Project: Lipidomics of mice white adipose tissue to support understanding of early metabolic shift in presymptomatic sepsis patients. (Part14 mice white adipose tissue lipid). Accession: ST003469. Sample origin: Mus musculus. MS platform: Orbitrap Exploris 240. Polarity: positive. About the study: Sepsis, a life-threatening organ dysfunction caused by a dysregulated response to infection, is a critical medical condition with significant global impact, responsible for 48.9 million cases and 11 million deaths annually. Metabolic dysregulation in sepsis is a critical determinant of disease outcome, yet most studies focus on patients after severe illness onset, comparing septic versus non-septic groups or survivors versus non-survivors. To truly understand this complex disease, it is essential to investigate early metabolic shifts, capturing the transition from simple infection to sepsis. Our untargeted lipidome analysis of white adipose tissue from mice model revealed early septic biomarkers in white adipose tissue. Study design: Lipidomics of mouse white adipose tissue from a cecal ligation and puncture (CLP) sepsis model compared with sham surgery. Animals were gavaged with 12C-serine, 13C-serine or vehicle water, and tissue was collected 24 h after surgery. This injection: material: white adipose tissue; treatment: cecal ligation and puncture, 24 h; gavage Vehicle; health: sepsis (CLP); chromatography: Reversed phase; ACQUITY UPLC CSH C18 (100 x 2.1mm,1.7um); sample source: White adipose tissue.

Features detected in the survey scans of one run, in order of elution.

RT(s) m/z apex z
181 747.592 3.3e6 1
181 443.268 1.1e6 1
181 763.566 1.0e6 1
181 746.595 7.0e5 -
182 515.329 2.1e6 1
182 588.418 1.6e6 1
182 548.371 2.6e6 1
182 211.206 1.5e6 1
182 396.347 8.6e5 1
186 319.263 2.3e6 1
187 487.376 6.7e6 1
187 447.383 4.1e6 1
187 482.422 1.2e6 1
188 560.371 2.4e6 1
188 511.257 7.4e5 -
188 769.574 2.5e6 1
188 684.460 2.0e6 1
188 355.321 1.2e6 1
189 739.606 5.9e6 1
189 557.443 5.7e6 2
189 443.268 3.5e6 1
189 741.640 2.9e6 -
189 763.565 2.9e6 1
189 746.595 2.7e6 -
189 770.535 2.6e6 1
189 341.305 2.6e6 1
189 736.597 2.4e6 2
189 397.271 1.6e6 1
189 791.548 1.5e6 1
189 818.566 1.3e6 1
189 741.582 1.2e6 1
189 661.492 9.9e5 1
189 741.092 8.4e5 -
189 1121.866 7.2e5 1
190 359.316 2.6e6 1
190 487.341 8.1e5 1
190 762.569 7.5e5 -
191 229.180 3.8e6 1
191 477.355 2.5e6 1
191 479.371 1.8e6 1
191 435.383 1.2e6 1
191 728.486 1.1e6 1
191 423.347 9.9e5 1
191 690.140 7.4e5 1
192 745.577 1.1e6 -
192 475.376 9.1e5 1
192 614.143 4.2e6 1
193 465.319 1.3e6 1
193 401.303 1.0e6 1
193 593.158 1.0e6 1
193 550.235 9.4e5 1
194 429.089 1.5e6 1
194 505.178 7.4e5 -
195 626.589 2.0e6 1
195 595.136 1.7e6 1
195 523.097 1.5e6 1
195 440.337 1.1e6 1
195 510.452 9.7e5 1
195 460.363 9.5e5 1
195 458.348 7.1e5 1
195 391.284 2.0e6 1
195 537.148 8.8e5 1
195 415.037 8.4e5 1
195 201.076 7.1e5 -
196 447.099 3.3e6 1
196 503.107 3.0e6 1
196 202.078 1.7e6 -
196 514.411 1.7e6 1
196 710.476 1.7e6 1
196 209.190 1.0e6 -
196 410.363 8.9e5 1
196 393.336 8.4e5 1
196 363.326 7.8e5 1
196 243.159 7.6e5 -
197 778.211 1.1e6 1
197 396.347 4.5e6 1
197 521.117 1.6e6 1
197 611.168 1.4e6 -
197 736.491 1.2e6 1
197 612.168 9.4e5 1
197 397.329 8.0e5 1
197 240.269 7.7e5 -
197 229.216 7.4e5 -
198 630.195 1.6e6 1
199 259.190 6.5e6 1
199 241.180 1.3e6 1
199 388.342 1.0e6 1
200 444.405 5.7e6 1
200 416.373 5.6e6 1
200 430.389 2.6e6 1
200 409.272 2.2e6 1
200 273.258 8.3e5 1
201 426.394 3.4e6 1
201 516.426 1.0e6 1
201 403.318 3.3e6 1
201 454.426 2.7e6 1
201 424.379 1.8e6 1
201 440.410 1.3e6 1
201 375.287 1.0e6 1
201 419.292 9.8e5 1
201 212.209 9.8e5 -
202 401.303 1.8e6 -
202 776.522 1.3e6 1
202 452.410 1.2e6 1
202 438.394 8.9e5 1
202 514.411 7.6e5 1
203 207.174 2.1e6 1
204 452.446 1.4e6 1
204 435.308 7.5e5 1
205 209.190 2.1e6 1
206 371.101 6.1e6 1
206 478.178 4.9e6 1
206 463.375 1.2e6 1
206 297.082 1.1e6 1
206 423.383 1.0e6 -
206 572.489 8.9e5 1
206 355.070 7.8e5 1
207 431.068 1.2e6 1
207 656.226 8.7e5 1
207 362.298 5.8e6 2
207 562.387 3.0e6 1
207 538.145 2.0e6 1
207 702.506 1.5e6 1
207 593.158 1.4e6 1
207 521.118 1.0e6 1
208 630.172 6.3e6 1
208 658.204 1.9e6 1
208 595.135 1.6e6 1
208 635.129 1.2e6 1
208 712.491 1.0e6 1
208 672.219 8.8e5 1
208 651.102 7.5e5 1
209 433.404 8.4e5 1
209 450.394 3.0e6 1
209 422.363 1.8e6 1
209 436.379 9.2e5 1
210 377.305 2.4e6 1
210 399.287 2.0e6 1
210 394.332 9.4e5 1
211 514.411 1.0e6 1
211 778.537 1.1e6 1
212 424.379 3.1e6 1
212 401.303 2.3e6 1
212 452.410 1.9e6 1
212 209.190 1.9e6 1
212 396.347 1.2e6 1
212 734.476 1.1e6 1
212 438.395 7.4e5 1
212 690.140 7.0e5 1
213 403.318 5.5e6 1
213 419.292 1.8e6 1
213 752.522 1.2e6 1
213 440.410 1.2e6 1
213 426.394 3.6e6 1
213 546.407 3.3e6 1
213 473.318 2.6e6 1
213 454.426 1.4e6 1
213 369.336 1.2e6 1
214 368.425 1.7e6 1
214 454.353 8.5e5 1
214 584.452 7.7e5 1
214 459.420 1.6e6 1
214 566.176 1.3e6 1
214 235.206 9.6e5 1
214 223.064 7.2e5 -
215 299.062 1.4e6 -
215 237.185 9.7e5 1
216 512.467 2.5e6 1
216 540.499 2.3e6 1
216 505.366 1.2e6 -
216 736.491 1.1e6 1
216 467.410 9.8e5 1
216 526.483 8.4e5 1
217 704.522 1.9e6 1
218 686.476 6.9e6 1
218 660.459 8.0e5 1
218 723.588 5.5e6 1
218 362.298 2.8e6 2
218 663.507 2.7e6 1
219 484.436 5.8e6 1
220 562.402 1.7e6 1
220 489.313 9.9e5 1
220 524.395 1.6e6 1
220 570.475 1.2e6 1
221 518.376 6.0e6 1
221 481.284 3.1e6 1
221 424.379 2.1e6 1
221 497.258 1.3e6 1
221 514.411 1.2e6 1
221 429.334 1.2e6 1
221 502.345 8.7e5 1
222 560.423 1.8e6 1
222 546.407 1.6e6 1
222 407.352 1.3e6 1
222 403.240 9.1e5 1
222 456.368 1.3e6 -
223 754.538 2.2e6 1
223 580.433 2.0e6 1
223 710.476 1.2e6 -
224 703.150 4.3e6 1
224 564.401 2.7e6 1
224 463.131 2.4e6 1
224 225.043 1.4e6 -
224 224.128 9.8e5 -
224 268.979 9.4e5 -
224 651.147 9.0e5 -
224 746.222 8.8e5 -
225 723.142 6.9e6 1
225 355.070 5.3e6 1
225 315.093 5.3e6 1
225 707.169 5.0e6 1
225 203.086 4.9e6 -
225 297.082 4.0e6 -
225 429.089 3.6e6 -
225 299.062 2.4e6 -
225 729.225 2.0e6 -
225 359.028 2.0e6 -
225 519.139 1.6e6 -
225 285.009 1.5e6 -
225 743.241 1.4e6 -
225 225.061 1.2e6 -
225 748.547 1.0e6 -
225 463.282 8.7e5 -
225 360.028 8.1e5 -
226 716.229 2.3e6 1
226 447.308 1.3e6 -
226 227.450 1.2e6 -
226 442.353 1.2e6 -
226 281.052 7.8e5 -
227 628.194 4.3e6 1
228 412.378 4.2e6 1
228 395.352 4.0e6 -
228 468.441 2.1e6 1
228 417.334 2.0e6 1
228 452.410 1.9e6 1
228 424.379 1.6e6 -
228 656.226 1.6e6 -
228 388.394 1.2e6 -
228 521.118 1.0e6 -
228 633.151 7.8e5 -
228 429.334 7.2e5 -
228 762.507 6.3e6 1
228 389.302 1.0e6 1
228 405.335 9.6e5 -
229 728.522 1.8e6 1
229 505.387 1.4e6 1
229 257.211 9.9e5 1
229 528.462 8.8e5 1
229 556.494 8.0e5 1
230 572.422 3.5e6 1
231 440.410 7.0e6 1
231 419.292 5.0e6 1
231 499.334 2.2e6 1
231 207.174 1.4e6 1
231 783.647 1.4e6 1
231 464.410 7.8e5 1
231 354.409 1.6e6 1
231 734.533 7.6e5 1
232 225.221 2.5e6 1
233 438.394 1.3e6 1
233 363.326 1.1e6 1
233 393.336 3.0e6 1
233 415.318 1.0e6 1
233 466.426 9.7e5 1
233 445.329 7.7e5 1
235 675.676 3.2e6 1
235 340.394 2.8e6 1
237 688.162 3.6e6 1
238 738.507 5.7e6 1
238 543.402 1.1e6 1
238 447.383 7.0e5 1
239 435.308 8.1e5 1
240 540.426 1.3e6 1
240 596.488 9.8e5 1
241 764.522 1.8e6 1
241 393.336 1.6e6 -
241 714.506 1.3e6 1
241 748.548 1.2e6 1
241 686.475 7.3e5 1
241 400.379 3.8e6 1
241 225.221 3.1e6 1
241 412.379 2.2e6 1
241 456.441 2.1e6 1
241 405.334 2.0e6 1
241 734.510 1.9e6 1
241 428.410 1.8e6 1
241 503.406 1.2e6 1
241 650.475 1.1e6 1
241 442.426 8.2e5 1
241 728.522 7.7e5 1
242 257.211 7.0e6 1
242 505.387 4.4e6 1
242 507.402 3.9e6 1
242 515.371 3.1e6 1
242 510.416 2.7e6 1
242 556.494 2.2e6 1
242 586.439 2.1e6 1
242 528.462 1.9e6 1
242 513.349 1.6e6 1
242 500.431 1.5e6 1
242 463.415 1.4e6 1
242 530.478 1.3e6 1
242 483.404 1.2e6 1
242 531.345 1.2e6 1
242 521.360 1.0e6 1
242 705.194 8.6e5 -
242 670.156 8.2e5 -
242 545.418 7.7e5 1
242 822.147 7.6e5 1
243 421.368 1.2e6 1
243 669.155 1.2e6 -
243 542.478 9.3e5 1
243 706.189 9.1e5 1
243 459.383 6.9e6 1
243 203.179 5.9e6 1
243 441.373 3.7e6 1
243 251.201 1.6e6 1
243 716.486 7.4e5 1
244 440.410 1.8e6 -
244 363.326 8.4e5 1
245 403.318 4.4e6 1
245 381.336 3.5e6 1
245 398.363 3.1e6 1
245 730.538 1.5e6 1
245 419.292 1.5e6 1
245 455.429 8.9e5 -
245 718.537 8.3e5 1
245 490.425 7.5e5 1
245 497.339 4.9e6 1
245 524.395 2.2e6 1
245 590.418 7.7e5 1
246 700.491 4.1e6 1
246 219.174 3.6e6 1
246 205.195 3.2e6 1
246 517.437 1.2e6 1
246 502.426 1.2e6 -
246 677.524 9.7e5 1
247 667.176 3.7e6 1
247 595.136 1.0e6 1
247 312.326 8.6e5 1
247 730.244 7.2e5 -
248 400.379 2.9e6 1
248 405.334 1.8e6 1
248 456.368 3.3e6 1
248 664.491 1.1e6 1
249 201.112 4.9e6 1
249 461.324 3.6e6 1
250 477.298 2.7e6 1
250 676.491 1.8e6 1
250 624.255 1.7e6 1
250 238.253 1.6e6 1
250 1006.767 1.3e6 1
251 503.887 3.8e6 2
251 538.410 1.4e6 1
252 209.190 2.6e6 1
252 401.303 2.0e6 1
252 424.379 9.9e5 1
252 660.496 9.8e5 1
252 421.368 9.0e5 1
252 452.410 8.7e5 -
252 708.496 8.4e5 1
253 704.522 1.5e6 1
254 726.507 2.3e6 1
254 764.522 2.1e6 1
254 466.426 9.8e5 -
254 690.450 3.9e6 1
254 417.334 1.9e6 1
256 405.334 3.6e6 1
256 428.410 3.4e6 1
256 400.379 3.0e6 1
256 567.439 2.3e6 1
256 442.426 1.6e6 1
256 456.441 1.4e6 1
256 383.352 1.3e6 1
256 421.308 1.2e6 1
256 730.245 9.1e5 1
256 618.546 7.1e5 1
256 666.449 1.6e6 1
256 710.509 1.5e6 1
258 447.324 2.3e6 1
258 838.559 1.2e6 1
258 468.441 4.9e6 1
258 239.237 4.5e6 1
258 690.506 1.7e6 1
259 688.491 1.3e6 1
259 353.305 7.3e5 1
260 440.410 2.3e6 1
260 758.511 2.1e6 1
260 678.507 1.2e6 1
260 398.362 1.1e6 1
260 746.511 9.9e5 1
260 580.457 9.4e5 1
260 576.463 8.7e5 1
260 419.292 7.7e5 1
260 403.318 3.1e6 1
260 553.386 2.1e6 1
260 513.394 1.7e6 1
260 780.191 1.6e6 1
260 726.535 1.2e6 1
260 836.254 1.1e6 1
